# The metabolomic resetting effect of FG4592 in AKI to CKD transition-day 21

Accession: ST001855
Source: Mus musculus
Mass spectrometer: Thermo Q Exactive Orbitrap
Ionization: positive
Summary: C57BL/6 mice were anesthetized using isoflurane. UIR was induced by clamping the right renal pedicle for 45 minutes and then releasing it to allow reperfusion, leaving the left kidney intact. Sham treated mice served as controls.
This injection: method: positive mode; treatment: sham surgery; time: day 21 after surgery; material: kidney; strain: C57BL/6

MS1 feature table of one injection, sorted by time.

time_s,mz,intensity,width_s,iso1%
31,94.0,3.2e6,4,-
31,89.0,2.8e6,5,-
31,275.2,8.4e5,3,-
31,160.0,7.8e5,4,-
31,277.2,4.7e5,3,-
31,217.2,4.2e5,5,-
31,219.2,2.6e5,8,-
31,92.6,2.6e5,5,-
31,519.1,2.5e5,6,-
31,91.0,1.9e5,11,-
34,128.1,3.4e6,4,-
34,205.1,2.1e6,4,-
34,140.0,1.8e6,5,-
34,112.0,1.8e6,5,-
34,136.1,1.6e6,7,15
34,173.0,1.4e6,10,11
34,167.1,9.8e5,5,-
34,114.1,8.2e5,18,-
34,140.1,6.6e5,5,-
34,214.0,6.4e5,5,15
34,158.1,6.2e5,8,-
34,183.1,5.7e5,7,-
34,99.0,5.4e5,17,-
34,98.0,4.7e5,5,-
34,155.1,4.7e5,7,-
34,165.1,3.7e5,5,-
34,224.0,3.6e5,5,-
34,158.0,3.3e5,14,-
34,152.1,3.2e5,9,-
34,168.0,3.2e5,5,-
34,181.1,3.0e5,28,-
34,121.0,3.0e5,5,-
34,180.1,2.9e5,5,-
34,121.1,2.6e5,12,-
34,198.0,2.2e5,10,-
34,134.0,2.2e5,17,-
34,117.1,2.2e5,21,-
34,181.1,2.1e5,23,-
34,216.0,2.1e5,5,-
34,177.1,1.9e5,10,-
